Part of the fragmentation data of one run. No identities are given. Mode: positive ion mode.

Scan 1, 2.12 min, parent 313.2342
85.0660	11
86.0682	12
112.1145	13
117.0729	13
127.0783	12
131.0692	11
139.0531	11
149.0614	14
155.0302	15
163.1108	13
183.1072	11
209.1181	13
216.1274	13
224.1025	12
232.0858	19
276.1987	11
277.1047	11
294.2035	12
297.1515	14
303.1934	12
311.2567	12
313.2324	100

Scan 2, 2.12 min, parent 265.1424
99.0471	35
107.0536	40
108.0825	35
127.0715	33
135.0478	35
147.0873	43
150.0972	41
150.1385	35
173.1319	34
174.0775	35
186.0729	37
201.1149	38
203.0621	41
205.0872	34
207.0505	37
225.0410	38
227.0945	42
231.1388	35
233.0438	42
249.1113	43
249.1457	81
265.1426	100

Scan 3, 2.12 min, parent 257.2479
84.0514	52
95.0849	54
99.0411	44
101.0615	57
133.1049	60
136.0778	100
137.0629	70
152.1525	49
153.0932	48
163.1159	51
165.0922	49
167.1060	60
169.0804	46
170.1264	60
178.1456	55
179.1055	49
189.0815	69
199.0565	49
215.1377	45
221.1097	45
239.1662	45
239.2515	52

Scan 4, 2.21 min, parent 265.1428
88.0475	13
95.0500	14
99.0440	14
147.0440	12
153.0908	14
155.0600	16
160.8262	12
165.0693	21
167.0727	13
171.1152	14
177.0912	15
183.1046	13
193.0911	15
199.0622	13
201.0784	12
217.0872	13
221.1334	15
223.0859	14
230.1878	12
247.0979	13
249.1118	12
265.1414	100

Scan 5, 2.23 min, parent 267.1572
95.0891	14
99.0441	14
116.9675	14
124.1195	16
125.0715	15
125.0915	16
145.0666	14
147.1090	14
153.1054	15
162.9686	14
168.1124	14
171.1235	14
177.0091	14
191.1358	19
199.0452	13
202.9941	13
231.1366	15
240.1595	13
248.1457	14
249.1130	22
253.0204	13
267.1586	100

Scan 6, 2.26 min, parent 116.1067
97.0608	2
116.1071	100

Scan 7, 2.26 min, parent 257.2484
95.0500	22
105.0757	22
109.1059	57
125.1338	25
131.0009	21
137.0955	21
138.0632	24
155.1119	33
165.0908	25
167.0675	20
171.0333	23
179.1064	21
183.1018	23
183.1502	21
197.0867	23
203.0678	27
205.0586	24
220.1794	23
223.1333	22
236.1069	21
247.0852	21
257.2444	100

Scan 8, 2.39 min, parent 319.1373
89.0577	7
128.0663	7
135.1149	7
141.0860	7
151.0957	13
156.1387	7
185.0791	7
197.0813	7
209.0723	7
214.0836	7
227.1036	9
246.1925	7
251.0889	8
261.1297	16
281.1032	15
281.1303	8
283.1172	8
283.1573	8
285.0707	7
285.1378	7
317.1700	8
319.1358	100

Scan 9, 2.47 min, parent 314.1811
87.0466	40
91.0555	41
102.0893	39
103.0397	67
103.0538	41
111.1232	38
123.0410	40
124.1151	57
135.0824	38
137.1164	37
141.0906	41
151.0436	43
151.0730	37
197.0783	54
221.1510	45
227.0914	37
250.1226	51
251.1581	38
255.0483	39
262.2451	37
284.1012	40
297.1533	100

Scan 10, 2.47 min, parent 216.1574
86.0581	23
87.0652	24
93.0679	23
99.0787	25
151.0583	24
151.1194	20
154.9757	20
155.1094	21
156.1063	21
172.1352	25
174.0591	27
179.1101	24
183.1071	22
184.0283	23
184.1173	29
185.9346	20
198.1529	67
199.0981	24
201.1121	40
202.9205	20
209.0951	21
216.1597	100

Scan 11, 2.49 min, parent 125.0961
84.9661	38
95.0868	30
96.0761	40
107.0837	100
125.0929	74

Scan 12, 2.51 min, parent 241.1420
91.0536	32
97.0666	32
98.9778	34
99.0431	36
109.0607	31
165.0921	76
175.0598	33
175.9184	32
177.0514	42
180.0639	59
181.0737	34
183.1006	45
196.0693	41
197.0253	33
198.0843	32
201.0557	35
205.2009	32
207.1378	32
222.1114	41
223.1333	49
225.1483	46
241.1398	100

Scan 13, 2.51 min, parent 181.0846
97.0294	26
97.9668	46
97.9933	22
118.9800	24
121.0446	23
123.0420	55
123.0819	32
136.0754	25
141.9559	51
147.1211	22
151.0632	25
153.0587	24
155.9896	28
156.1436	21
158.9706	22
158.9934	28
159.9730	27
162.9991	27
163.0763	44
164.0796	29
164.1407	26
181.0880	100

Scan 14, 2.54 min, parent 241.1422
94.0641	14
99.0431	23
107.0865	13
109.1059	15
126.9506	17
142.0676	17
157.0143	20
165.0896	17
166.0950	14
167.1060	26
168.0685	14
171.9823	21
177.1298	28
183.0695	16
185.0898	17
188.0850	17
193.1269	14
207.1019	14
220.0909	14
223.1558	16
225.1410	14
241.1397	100

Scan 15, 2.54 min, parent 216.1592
81.0727	46
95.0829	33
97.0647	32
99.0431	32
101.0575	31
102.0552	32
107.0833	38
111.0424	33
112.1082	30
125.0648	30
143.9767	32
151.0778	40
155.0698	31
176.9377	38
179.1128	71
181.1272	37
183.1018	36
197.0895	34
200.8049	35
207.0533	38
212.9650	31
216.1563	100

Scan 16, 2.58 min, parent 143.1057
81.0315	19
82.0242	28
87.0485	27
96.0937	29
97.1000	23
102.0331	24
107.0850	33
108.0907	25
116.1048	26
125.0582	23
125.0962	45
128.0595	26
130.0220	34
136.0546	24
140.0394	40
143.1055	100

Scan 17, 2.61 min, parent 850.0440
209.0723	19
223.0503	20
267.0154	27
336.1139	25
339.9397	21
373.1691	21
380.0905	21
395.0246	20
410.2545	20
421.1212	26
431.9413	20
451.1380	19
453.1290	20
468.2036	20
499.1638	23
500.1548	23
501.1570	42
654.1828	26
675.9717	33
808.0029	100
809.0068	34
850.0485	63

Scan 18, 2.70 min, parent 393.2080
113.1315	11
143.1074	9
146.1052	9
149.0249	22
163.0753	12
187.0667	11
195.0990	11
199.0901	11
209.0809	14
210.0828	20
213.1111	29
222.1100	9
229.0760	10
254.1189	14
260.2016	9
283.2240	10
289.1126	11
304.0490	9
334.3193	11
372.1089	9
391.1992	14
393.2091	100

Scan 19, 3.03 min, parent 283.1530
95.0849	32
97.1039	35
109.1039	39
113.0617	30
122.1057	31
123.0434	48
124.0443	29
141.0938	37
152.0668	31
164.1230	31
165.1006	34
172.1326	39
177.1004	31
183.1028	30
205.1242	30
251.1268	49
253.0888	31
255.1755	29
264.1261	29
265.1433	38
267.1654	46
283.1512	100

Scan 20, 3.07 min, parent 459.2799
89.0610	50
116.1069	13
133.0863	45
157.0666	14
167.1008	14
173.0743	13
177.1112	78
181.0501	18
182.0836	18
190.1299	14
221.1376	37
244.1129	13
246.1179	13
265.1632	22
269.1147	13
282.1076	14
326.0864	13
344.1535	16
403.1619	13
415.2527	17
457.1952	17
459.2741	100

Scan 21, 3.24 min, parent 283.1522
84.0513	21
97.0686	26
99.0451	21
113.0955	21
123.0404	36
135.0801	35
147.1162	21
149.1342	21
153.0907	34
159.1163	21
172.1373	31
181.0479	28
183.1022	34
203.1057	27
210.0679	23
218.1134	26
225.1053	23
247.1758	22
266.1316	27
267.1637	34
281.2568	21
283.1513	100

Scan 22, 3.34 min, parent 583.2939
102.0712	9
125.0981	8
133.0577	9
184.0703	10
230.1484	8
249.1084	10
267.1577	16
283.1253	8
313.2448	8
327.1175	9
337.1650	11
341.1913	11
353.2230	10
357.1476	8
393.1858	26
394.1923	12
395.2039	10
524.2919	11
525.2892	23
567.3326	9
581.3148	18
583.2915	100

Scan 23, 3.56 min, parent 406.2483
89.0591	53
102.0673	18
124.0802	15
133.0858	100
133.1105	7
146.0940	9
155.0988	16
165.0590	7
172.1445	7
177.1115	38
199.1262	37
219.1176	13
220.1250	7
221.1385	18
222.1209	7
223.0896	7
243.1499	18
265.1635	13
349.2090	7
371.2282	9
397.2452	8
404.1992	8

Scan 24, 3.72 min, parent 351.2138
111.0812	6
133.0888	9
139.0390	6
139.0765	8
151.1096	7
155.0383	7
170.0848	7
173.0560	9
173.0971	6
183.1017	7
191.1153	6
205.1281	12
235.0923	9
290.1241	5
293.1317	6
293.1754	7
307.1664	6
333.2021	13
335.2209	6
344.6706	6
349.1985	10
351.2130	100

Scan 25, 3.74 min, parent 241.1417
87.0429	9
95.0530	13
123.0791	14
123.1203	9
125.0941	9
137.0946	12
141.1236	9
156.1335	15
183.1017	13
183.1490	11
189.1297	12
192.0894	10
194.1199	8
195.1405	9
203.0662	11
209.1036	8
222.1467	12
223.0619	9
223.1291	12
223.1777	16
225.1034	9
241.1410	100

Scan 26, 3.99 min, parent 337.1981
125.0604	6
154.0910	5
159.1313	4
163.0753	5
171.0117	5
177.0567	5
188.1150	6
193.0772	4
193.1380	4
203.1216	6
204.1344	4
212.0666	5
236.1619	5
267.2037	5
273.1903	5
312.1761	5
318.2257	5
319.1921	8
331.2077	5
335.1826	10
335.2235	10
337.1983	100

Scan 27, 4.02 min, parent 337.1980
95.0500	5
99.0846	5
125.0626	5
149.1001	5
165.0896	5
169.1243	5
171.0663	5
176.0819	6
195.0962	5
207.0958	5
225.0975	5
240.1533	5
243.1789	5
251.0982	5
260.8369	6
273.1180	5
295.1608	5
301.2337	5
315.1442	5
320.2183	7
335.1804	8
337.1973	100

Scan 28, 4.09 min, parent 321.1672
97.0314	16
107.0515	16
107.0865	19
119.0841	15
127.1096	22
131.0828	18
135.0824	15
137.0838	15
165.1432	16
183.1045	15
193.1586	15
203.0678	15
205.0842	16
229.0971	20
250.1446	24
268.1633	19
285.1880	16
287.2171	18
303.1609	19
305.1927	20
319.1951	23
321.1669	100

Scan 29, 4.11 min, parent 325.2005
109.0655	76
109.1017	77
135.1194	45
139.0766	41
139.1141	43
141.0954	45
145.1026	45
149.0989	57
151.1103	80
164.1433	40
167.0675	46
173.0665	41
175.0767	50
176.0836	53
180.1413	40
183.0992	39
183.1422	40
192.1199	59
227.1634	40
285.2815	45
323.1809	51
325.2051	100

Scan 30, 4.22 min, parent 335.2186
139.0812	9
166.0719	9
167.0694	10
175.1519	10
195.1129	9
203.1074	13
223.0679	9
235.1791	9
236.0488	11
261.1420	10
269.1212	10
277.1760	26
277.9359	11
285.1510	11
301.2182	15
319.1822	12
319.2834	10
321.1475	10
333.1678	13
333.2076	28
333.2568	14
335.2168	100

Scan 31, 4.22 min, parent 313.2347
107.0484	19
126.1025	13
127.0737	22
149.1341	39
151.0729	18
153.0956	25
160.1184	13
177.0593	23
209.1170	14
211.0761	58
212.0772	22
225.0964	15
231.1065	13
237.0907	18
251.1675	17
275.2066	14
293.1129	13
294.1740	13
295.1289	17
295.1920	16
311.1250	29
313.2336	100

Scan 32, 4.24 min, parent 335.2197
95.0858	23
98.0623	23
123.0874	42
161.1365	24
173.0927	24
175.0494	23
179.0836	24
181.0872	23
189.1664	45
195.1213	27
209.0809	23
237.1047	35
258.1566	24
273.2178	30
275.2184	23
277.1761	60
287.1084	25
291.0733	28
319.1927	23
319.2267	31
333.1654	30
335.2188	100

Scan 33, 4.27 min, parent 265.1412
97.1039	43
107.0701	47
125.0960	43
127.1083	69
135.1102	46
151.0779	41
155.1075	47
160.1085	49
163.1134	45
167.0669	58
168.1022	44
173.0566	41
175.0731	41
198.0929	43
220.1353	46
246.1834	43
248.1866	53
249.1445	50
249.1867	62
250.1762	45
257.1068	43
265.1418	100

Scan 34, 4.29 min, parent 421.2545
99.0412	15
99.0768	21
121.0631	16
167.0675	21
171.1015	31
175.1135	18
177.1264	17
181.1299	16
196.0750	16
227.1224	23
245.1359	21
246.1416	18
247.1432	16
251.1582	18
277.1378	18
306.1082	16
307.1481	21
310.0793	15
386.3093	16
403.2130	18
419.2405	50
421.2529	100

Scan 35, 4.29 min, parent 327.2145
101.0675	48
109.1033	77
119.0863	52
125.0995	69
131.0842	64
139.1131	51
149.0976	43
163.1159	43
167.1472	48
181.0851	48
185.1385	46
193.1546	53
247.1728	52
285.2797	46
291.1971	100
293.2151	61
295.1861	73
308.1220	45
308.1971	63
308.2094	66
309.2092	90
325.2099	50

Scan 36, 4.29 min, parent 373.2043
125.1004	21
131.0859	19
143.0943	29
147.0803	24
151.0803	20
159.1182	22
187.1076	35
211.0756	22
211.1326	21
212.0763	31
213.0869	25
213.1204	22
234.1560	22
244.1566	21
274.1573	20
281.1537	51
282.1572	30
283.1622	22
355.1885	100
356.2000	38
357.2068	22
371.2189	30

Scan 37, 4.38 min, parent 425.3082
95.0849	53
109.0664	41
117.0905	100
143.1026	45
151.0779	42
161.0582	49
175.1291	54
197.1560	45
205.1217	54
207.1535	40
233.1258	42
233.1727	51
245.1517	53
253.2260	46
275.0006	41
354.1466	47
385.1807	45
389.2313	49
390.2671	47
423.1997	55
423.2369	65
425.3039	59

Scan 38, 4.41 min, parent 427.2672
108.0887	55
109.0655	52
117.0918	91
125.0944	55
143.1053	74
153.1316	70
155.1119	52
157.1414	55
159.1228	54
175.1337	60
193.0770	54
211.0917	100
222.1663	57
233.1737	72
241.1094	53
256.2085	52
267.1542	65
291.2191	54
359.2567	74
377.2572	58
425.2377	84
425.2816	65

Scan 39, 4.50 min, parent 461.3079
102.0572	6
113.0574	9
135.1124	7
143.0907	7
171.1000	9
183.0708	6
183.1555	6
252.1640	7
264.2125	6
265.1408	7
267.2003	7
269.1863	6
295.1027	6
345.1652	9
360.2331	6
417.2742	6
425.2542	6
441.2340	8
443.2155	7
459.2340	10
459.2823	7
461.3075	100

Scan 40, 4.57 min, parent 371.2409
107.0857	15
136.0824	10
137.0967	9
142.9837	10
157.1015	9
174.0880	11
175.0809	11
175.1144	16
181.1432	10
199.0957	9
213.0259	10
223.1541	10
227.1364	11
232.1827	11
251.2098	11
252.1554	10
351.1785	10
354.2588	10
357.1421	9
369.2266	14
369.3155	10
371.2402	100

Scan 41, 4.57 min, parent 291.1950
85.1044	41
87.0448	29
119.0863	66
139.1187	32
143.0883	26
151.0980	28
169.0829	27
170.0926	28
177.1228	24
190.0833	24
190.1546	26
191.1071	24
202.1057	26
211.0920	29
242.1167	25
249.1434	25
251.1202	24
272.1759	28
273.1835	31
274.1408	27
275.2030	28
291.1920	100

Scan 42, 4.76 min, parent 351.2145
89.0612	10
111.0448	11
156.1463	9
169.1217	10
175.1546	10
178.1270	9
193.0882	9
195.1004	11
195.1250	13
229.1272	10
240.1656	10
243.1541	9
251.0793	10
252.0947	9
283.1972	10
317.2547	13
333.2078	12
333.2312	10
333.2596	13
335.2847	9
349.1960	33
351.2130	100

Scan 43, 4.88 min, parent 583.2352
140.0700	13
201.1259	18
235.1464	11
283.1288	15
283.1826	11
285.1779	11
310.0862	11
327.1563	21
349.2104	11
397.2362	12
403.1734	23
437.2651	12
488.3496	11
523.2167	18
524.2231	13
580.2963	14
580.3154	12
580.3356	12
580.6367	12
581.2459	17
581.3632	24
583.2363	100

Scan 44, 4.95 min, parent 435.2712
133.0857	18
155.1437	17
158.0748	8
167.0674	11
177.1133	11
186.1162	9
203.1074	8
214.1328	8
227.1198	8
233.1561	10
289.3120	9
311.1443	12
311.2214	8
319.1880	10
324.2223	8
337.1735	8
369.2045	7
399.2341	12
400.2255	9
433.2180	7
433.2611	41
435.2716	100

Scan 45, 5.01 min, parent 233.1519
87.0422	12
95.0888	13
107.0823	9
109.1017	9
123.1182	9
150.1337	11
151.0705	11
154.0614	11
165.0921	9
169.1579	10
172.0981	32
173.0935	8
187.1728	12
189.1088	11
190.1574	9
192.1336	12
195.1018	9
195.9107	11
197.1286	9
205.0956	8
216.0747	13
233.1506	100

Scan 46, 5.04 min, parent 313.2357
98.0602	13
99.0464	11
100.1124	12
105.0667	11
129.0739	12
130.1263	10
140.1077	18
143.1216	10
144.1008	11
149.0289	11
155.1044	16
173.0795	11
211.1325	10
215.1464	13
217.0695	11
279.1536	11
279.1897	15
283.1499	11
284.1884	12
297.2259	16
303.6955	13
313.2348	100

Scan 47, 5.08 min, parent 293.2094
89.0587	51
121.1035	48
123.0812	42
133.1025	44
149.0234	97
165.0946	45
171.1372	69
179.1020	60
182.0460	44
185.0464	42
193.1618	51
208.1101	42
209.1456	45
210.1398	49
221.1006	49
259.2057	77
274.1834	42
274.2087	55
275.2015	64
275.2609	42
277.2144	78
293.2076	100

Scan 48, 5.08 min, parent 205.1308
87.0466	20
96.0897	23
111.1378	26
125.0603	12
130.0854	13
133.0635	13
135.0985	17
135.8459	10
137.0884	14
149.0248	14
153.8639	6
158.0047	20
161.0858	21
164.0999	16
171.0967	9
178.1257	18
179.1207	12
181.0923	18
187.0802	16
187.1292	16
190.1189	6
205.1293	100

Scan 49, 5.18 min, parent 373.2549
121.0621	5
137.0954	6
141.0906	6
143.1121	6
153.0562	7
160.0581	8
208.1102	7
215.1318	6
215.1785	9
217.1427	6
272.0808	6
275.1786	6
312.1164	7
321.2151	6
333.2550	6
336.2614	6
343.1700	6
353.2043	6
353.2342	7
371.2332	6
371.2953	8
373.2558	100

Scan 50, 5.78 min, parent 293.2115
83.0463	33
89.0588	51
95.0809	28
113.0573	29
113.0869	27
119.0796	43
123.1144	44
135.0107	27
155.1068	29
159.1186	28
161.0933	28
163.0776	35
165.0885	48
167.1429	37
170.8920	32
172.0791	28
177.0955	32
179.1498	43
193.1239	28
247.2131	28
277.2131	37
293.2072	100

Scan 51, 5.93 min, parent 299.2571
83.0898	39
98.1093	39
111.1183	40
123.1202	42
133.0657	35
135.0812	38
135.1160	42
137.1337	45
138.0980	40
140.1168	35
141.0880	36
165.0954	39
221.1979	36
239.2346	43
246.2262	36
257.2475	57
263.2336	36
271.2055	38
279.2253	40
280.1981	48
297.2430	57
299.2548	100

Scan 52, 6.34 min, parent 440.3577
85.0985	10
89.0611	17
117.0943	5
121.0642	6
130.1602	4
133.0843	18
151.1487	5
161.0985	4
175.1466	4
177.1136	15
180.1038	5
229.2170	11
245.1296	5
273.2446	8
283.1771	10
319.6812	5
370.2710	5
423.3314	100
424.3338	22
425.3343	7
438.7961	4
440.3582	31

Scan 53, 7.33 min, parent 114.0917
113.0573	6
113.0932	4
113.9617	7
114.0916	100

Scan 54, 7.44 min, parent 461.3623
101.0574	45
109.1025	42
124.1260	40
147.1197	55
153.0899	89
163.1030	43
175.1465	45
203.1431	39
281.1403	40
285.1877	60
341.3180	42
415.3568	100
416.3546	41
424.3614	42
427.3656	56
440.3699	47
441.3636	44
443.3140	58
443.3459	77
444.3495	71
459.3393	47
461.3570	71

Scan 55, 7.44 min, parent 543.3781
97.0637	29
100.0855	23
117.0907	86
157.1013	37
181.0869	26
186.1245	87
204.1551	27
215.1454	100
227.1271	23
244.1696	45
273.6969	23
291.2177	23
331.2327	23
389.2584	51
483.3710	24
501.3638	41
502.3606	31
505.3405	29
505.3730	26
510.0055	26
541.3691	99
543.3823	41

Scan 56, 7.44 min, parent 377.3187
89.0575	23
101.0973	23
109.1016	33
111.1175	23
133.1004	22
145.0664	23
146.1243	21
149.1364	28
159.1189	45
171.1181	33
173.1353	24
177.0142	24
178.1613	24
182.1264	22
186.1377	21
216.1797	22
283.2504	22
335.7052	23
375.2210	30
375.2672	32
375.3232	26
377.3174	100

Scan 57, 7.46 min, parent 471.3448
84.0932	22
133.1002	22
177.1256	28
191.1729	25
228.1530	23
229.1556	26
249.1518	26
253.1987	26
300.2200	22
365.3163	28
382.3296	28
384.3328	35
409.3103	33
423.3219	22
425.3363	75
433.3689	35
436.3340	23
451.3738	24
453.3367	81
454.3376	32
469.3344	72
471.3414	100

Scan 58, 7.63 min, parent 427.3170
137.1339	9
147.1135	11
187.1118	9
197.1294	9
205.1535	10
211.1495	12
213.1628	10
231.1708	9
253.1915	9
271.1727	9
271.2055	11
325.2502	12
340.2744	19
381.3145	23
382.3162	12
393.3545	14
409.3101	12
409.3414	10
411.3622	15
425.3273	10
425.3673	12
427.3149	100

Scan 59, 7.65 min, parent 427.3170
125.1303	48
173.1341	37
175.1091	38
177.1642	48
205.1976	33
213.1648	30
225.1643	31
243.1755	36
293.2371	45
323.2357	30
339.2698	33
340.2780	74
381.3145	100
393.3145	32
409.3062	53
409.3436	39
411.3228	57
411.3597	70
412.3342	31
412.4106	30
425.2845	43
425.3392	36

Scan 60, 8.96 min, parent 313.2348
90.9720	2
136.9767	3
149.1316	3
159.0736	2
190.1189	2
190.9998	2
207.0332	3
225.0438	3
236.0640	2
252.1640	4
256.1224	5
271.1665	4
295.1266	2
296.1520	4
300.1856	4
301.1681	4
304.9647	3
310.9618	3
311.1897	2
311.2178	3
311.3019	2
313.2355	100

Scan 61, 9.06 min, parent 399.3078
88.0492	3
130.0015	3
137.1326	3
165.0921	3
169.0286	3
205.1638	3
229.1933	3
256.1033	3
259.1519	3
275.0631	3
299.1717	3
299.2495	3
312.1303	3
347.1922	5
354.9811	3
380.2064	3
380.3188	3
381.3586	3
397.2590	4
397.2861	6
397.2960	4
399.3077	100

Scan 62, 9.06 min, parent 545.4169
95.0848	6
95.0984	5
99.0450	6
117.0925	5
121.0599	6
189.1689	6
221.1361	6
224.0518	6
224.1887	5
241.8012	6
251.2525	5
263.1666	8
269.2439	8
313.2412	5
351.2119	5
358.2737	5
392.3380	5
417.2417	5
543.3946	6
543.4141	10
543.8768	7
545.4159	100

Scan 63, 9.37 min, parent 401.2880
109.1027	5
177.1255	5
214.1067	6
215.0648	4
220.9619	4
238.9871	4
248.1207	5
254.0967	4
263.1312	5
271.1569	7
277.2105	5
284.2588	5
307.2501	5
332.1563	4
335.9679	4
366.2234	4
367.2247	5
399.2159	5
399.2596	4
399.3084	89
399.3616	6
401.2873	100

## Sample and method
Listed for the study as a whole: Homo sapiens, environmental samples
Acquired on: maXis
Preparation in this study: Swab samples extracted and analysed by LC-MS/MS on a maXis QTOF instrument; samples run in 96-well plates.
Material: house wall surface
Project: Amazon skin and environmental samples
